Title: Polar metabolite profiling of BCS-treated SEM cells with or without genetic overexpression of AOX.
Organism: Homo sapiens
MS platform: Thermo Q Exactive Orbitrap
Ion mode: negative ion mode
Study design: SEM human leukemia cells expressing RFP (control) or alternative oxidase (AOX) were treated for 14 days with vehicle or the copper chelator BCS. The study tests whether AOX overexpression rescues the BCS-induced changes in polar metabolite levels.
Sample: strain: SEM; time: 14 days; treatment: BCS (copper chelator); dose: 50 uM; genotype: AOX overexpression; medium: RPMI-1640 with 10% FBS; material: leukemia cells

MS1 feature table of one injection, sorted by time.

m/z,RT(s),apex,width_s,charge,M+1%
171.066,395,1.1e5,31,-,-
244.007,395,9.8e4,4,-,-
118.041,395,9.5e4,12,-,-
84.444,395,8.7e4,7,-,-
134.025,395,8.6e4,9,-,-
129.030,395,7.7e4,15,-,-
295.885,395,7.2e4,6,-,-
154.047,395,6.9e4,11,-,-
248.080,395,6.5e4,6,-,-
625.951,396,2.3e5,4,-,-
297.153,396,1.1e5,5,-,-
326.188,396,7.1e4,8,-,-
275.044,398,9.5e4,15,-,-
553.003,398,1.0e6,38,1,23
384.975,398,3.7e5,48,-,-
729.996,398,3.3e5,8,-,-
363.016,398,2.0e5,10,-,-
108.003,398,1.6e5,9,-,-
362.974,398,1.6e5,15,-,-
148.033,398,1.6e5,8,-,-
80.891,398,9.3e4,8,-,-
715.014,398,9.2e4,8,-,-
218.023,398,9.1e4,8,-,-
116.983,398,8.2e4,8,-,-
199.097,398,6.9e4,8,-,-
700.023,398,6.9e4,6,-,-
159.015,398,6.9e4,8,-,-
90.750,398,6.5e4,8,-,-
185.986,398,6.2e4,8,-,-
337.012,399,1.2e6,105,-,-
353.007,399,3.2e5,73,1,18
87.009,399,6.5e5,24,-,-
748.980,399,4.0e5,33,1,31
275.000,399,1.7e5,8,-,-
124.022,399,1.3e5,8,-,-
770.962,399,1.3e5,8,-,-
119.035,399,8.8e4,8,-,-
144.111,399,7.5e4,8,-,-
216.030,399,7.2e4,8,-,-
247.026,399,7.1e4,16,-,-
